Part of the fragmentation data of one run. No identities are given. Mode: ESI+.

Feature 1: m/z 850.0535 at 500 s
• 808.0033 → 100
• 809.0012 → 16
• 246.9170 → 10
• 675.9779 → 10
• 232.9230 → 7
• 656.0014 → 5
• 312.1453 → 5
• 215.9694 → 5
• 473.2318 → 5
• 808.5893 → 5
• 321.1252 → 4
• 583.9830 → 4
• 161.9985 → 4
• 299.9395 → 4
• 756.8911 → 4
• 113.0716 → 3
• 268.9299 → 3
• 543.9476 → 3
• 847.5545 → 3
• 431.9551 → 3
• 123.0389 → 3
• 194.1979 → 3
• 254.9708 → 3
• 276.8708 → 3
• 409.9514 → 3
• 436.9503 → 3
• 497.1981 → 3
• 316.1103 → 3

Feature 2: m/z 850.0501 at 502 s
• 807.9995 → 100
• 809.0079 → 35
• 675.9827 → 11
• 810.0162 → 9
• 850.0383 → 7
• 245.9393 → 7
• 243.9377 → 6
• 241.9471 → 6
• 175.9846 → 5
• 246.9255 → 5
• 808.9156 → 4
• 846.6442 → 4
• 635.9894 → 4
• 167.9449 → 4
• 227.9296 → 4
• 267.9942 → 4
• 123.0785 → 4
• 125.0033 → 4
• 357.9525 → 4
• 847.5715 → 4
• 543.9601 → 4
• 111.9692 → 4
• 175.1042 → 4
• 235.1668 → 4
• 517.4520 → 4
• 270.9166 → 3
• 296.9492 → 3
• 268.9377 → 3

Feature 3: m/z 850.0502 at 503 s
• 807.9984 → 100
• 809.0140 → 33
• 850.0446 → 17
• 299.9353 → 16
• 693.9966 → 9
• 675.9740 → 8
• 238.9584 → 8
• 247.9379 → 7
• 212.9247 → 7
• 447.9581 → 7
• 809.9902 → 7
• 140.0699 → 6
• 317.9343 → 6
• 319.9096 → 6
• 225.9049 → 6
• 185.9459 → 5
• 248.9156 → 5
• 354.9439 → 5
• 208.9625 → 5
• 543.9587 → 5
• 206.1265 → 5
• 358.9398 → 5
• 563.9671 → 5
• 151.0401 → 5
• 236.9597 → 5
• 206.1048 → 4
• 227.9345 → 4
• 779.4736 → 4

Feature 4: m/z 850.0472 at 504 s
• 808.0018 → 100
• 809.0066 → 17
• 675.9808 → 11
• 245.9375 → 8
• 246.9180 → 5
• 99.0435 → 5
• 808.3549 → 5
• 451.9500 → 4
• 319.9326 → 4
• 227.9260 → 4
• 635.9708 → 4
• 537.2548 → 4
• 846.6472 → 4
• 248.9165 → 4
• 297.1361 → 3
• 681.9904 → 3
• 111.0789 → 3
• 247.9192 → 3
• 655.9637 → 3
• 243.9451 → 3
• 313.1391 → 3
• 684.6974 → 3
• 845.6136 → 3
• 232.9186 → 3
• 327.9241 → 3
• 792.5448 → 3
• 139.9857 → 3
• 320.9095 → 3

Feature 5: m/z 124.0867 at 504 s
• 124.0870 → 100
• 124.0377 → 15
• 123.0899 → 13

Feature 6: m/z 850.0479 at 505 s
• 807.9981 → 100
• 675.9740 → 25
• 809.0198 → 22
• 245.9365 → 21
• 320.9172 → 9
• 694.0030 → 9
• 850.0553 → 9
• 246.9208 → 8
• 248.9153 → 8
• 297.9236 → 7
• 319.9215 → 6
• 299.9219 → 6
• 560.5273 → 6
• 191.0609 → 6
• 169.1046 → 6
• 245.9676 → 5
• 267.9939 → 5
• 635.9692 → 5
• 757.2254 → 5
• 792.6779 → 5
• 266.9651 → 5
• 209.9621 → 5
• 243.9416 → 5
• 419.1816 → 5
• 154.0983 → 5
• 181.0793 → 5
• 267.0070 → 5
• 391.2773 → 5

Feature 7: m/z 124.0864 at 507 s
• 124.0867 → 100
• 83.0599 → 5

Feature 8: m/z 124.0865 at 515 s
• 124.0857 → 100
• 83.0532 → 2

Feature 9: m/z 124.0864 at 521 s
• 124.0869 → 100
• 124.0378 → 19
• 123.0764 → 9

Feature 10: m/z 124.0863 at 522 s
• 124.0877 → 100
• 83.0625 → 9

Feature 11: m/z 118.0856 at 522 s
• 118.0862 → 100
• 115.9569 → 10

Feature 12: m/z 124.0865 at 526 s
• 124.0871 → 100
• 83.0620 → 2

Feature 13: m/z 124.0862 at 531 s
• 124.0865 → 100
• 83.0584 → 1

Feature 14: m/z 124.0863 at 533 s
• 124.0862 → 100
• 83.0569 → 5

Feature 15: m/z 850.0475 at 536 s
• 808.0046 → 100
• 245.9363 → 15
• 808.9956 → 13
• 675.9839 → 11
• 246.9206 → 8
• 676.9887 → 7
• 850.0498 → 5
• 247.9331 → 5
• 655.9617 → 4
• 299.9339 → 4
• 175.9887 → 4
• 319.9329 → 4
• 244.9246 → 4
• 243.9349 → 4
• 183.9527 → 3
• 227.9230 → 3
• 246.1151 → 3
• 810.0018 → 3
• 254.9712 → 3
• 321.9241 → 3
• 339.9486 → 3
• 131.0544 → 3
• 228.9299 → 3
• 268.0011 → 3
• 543.9950 → 3
• 688.1838 → 3
• 267.1303 → 3
• 161.9747 → 3

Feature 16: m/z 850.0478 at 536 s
• 807.9987 → 100
• 809.0040 → 17
• 850.0392 → 15
• 675.9825 → 12
• 245.9384 → 9
• 248.9221 → 7
• 523.9492 → 6
• 676.9852 → 5
• 299.9219 → 4
• 693.9740 → 4
• 175.9872 → 4
• 254.9734 → 4
• 809.9915 → 4
• 229.9842 → 3
• 320.9240 → 3
• 452.9359 → 3
• 787.9902 → 3
• 317.9399 → 3
• 323.1344 → 3
• 243.9421 → 3
• 125.0748 → 3
• 246.9200 → 3
• 367.1942 → 3
• 332.9018 → 3
• 543.9667 → 3
• 268.0072 → 3
• 275.9658 → 2
• 333.1702 → 2

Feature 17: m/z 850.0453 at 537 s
• 808.0003 → 100
• 808.9897 → 11
• 675.9804 → 10
• 245.9364 → 9
• 543.9599 → 5
• 246.9211 → 5
• 319.9318 → 5
• 563.9722 → 4
• 164.9657 → 4
• 248.9158 → 4
• 850.0413 → 4
• 232.9109 → 4
• 225.9307 → 3
• 234.9626 → 3
• 847.6297 → 3
• 227.9271 → 3
• 258.1299 → 3
• 848.1437 → 3
• 123.0392 → 3
• 212.9126 → 3
• 296.9799 → 3
• 299.1500 → 3
• 291.0778 → 3
• 320.9089 → 3
• 243.9409 → 2
• 341.9524 → 2
• 431.9406 → 2
• 694.3457 → 2

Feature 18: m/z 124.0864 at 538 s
• 124.0867 → 100
• 96.0555 → 2

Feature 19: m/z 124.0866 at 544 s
• 124.0865 → 100
• 83.0571 → 4

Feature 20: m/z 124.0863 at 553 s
• 124.0878 → 100
• 123.0771 → 16
• 124.0379 → 12
• 123.0533 → 5

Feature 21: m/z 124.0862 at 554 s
• 124.0857 → 100
• 123.0812 → 19
• 124.0349 → 11
• 123.8712 → 5
• 123.9591 → 4
• 124.1189 → 4
• 124.1636 → 2

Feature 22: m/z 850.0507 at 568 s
• 807.9991 → 100
• 675.9779 → 22
• 809.0145 → 18
• 850.0574 → 13
• 319.9362 → 12
• 655.9711 → 10
• 543.9653 → 8
• 212.9185 → 8
• 299.9213 → 7
• 451.9410 → 5
• 685.6712 → 5
• 236.9597 → 5
• 694.0023 → 5
• 248.9270 → 4
• 117.0907 → 4
• 563.9662 → 4
• 695.9951 → 4
• 183.9556 → 4
• 655.5283 → 4
• 217.1387 → 4
• 250.9184 → 4
• 583.9760 → 4
• 411.9348 → 3
• 471.9586 → 3
• 245.9418 → 3
• 167.9369 → 3
• 185.9468 → 3
• 181.1280 → 3

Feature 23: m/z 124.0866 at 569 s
• 124.0858 → 100
• 83.0598 → 10

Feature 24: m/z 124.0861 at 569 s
• 124.0878 → 100
• 83.0603 → 5

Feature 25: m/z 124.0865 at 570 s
• 124.0868 → 100
• 107.0639 → 3

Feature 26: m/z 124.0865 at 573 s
• 124.0874 → 100
• 123.0815 → 13
• 124.0304 → 4

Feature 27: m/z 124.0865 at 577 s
• 124.0862 → 100
• 122.0224 → 3

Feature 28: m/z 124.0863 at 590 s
• 124.0879 → 100
• 112.0450 → 6

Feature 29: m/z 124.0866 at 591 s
• 124.0873 → 100
• 83.0600 → 4

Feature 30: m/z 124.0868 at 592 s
• 124.0857 → 100
• 123.0901 → 12
• 123.0727 → 3

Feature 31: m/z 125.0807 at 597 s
• 125.0832 → 100
• 84.0435 → 20
• 83.0602 → 17
• 85.0372 → 9

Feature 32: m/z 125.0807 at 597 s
• 125.0808 → 100
• 86.0964 → 8
• 86.0238 → 5

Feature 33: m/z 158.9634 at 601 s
• 90.9766 → 100
• 143.9906 → 11
• 153.9660 → 10
• 91.9819 → 9
• 136.9708 → 8
• 92.9465 → 7
• 156.9646 → 7
• 117.0554 → 7
• 129.9392 → 6
• 158.9611 → 5
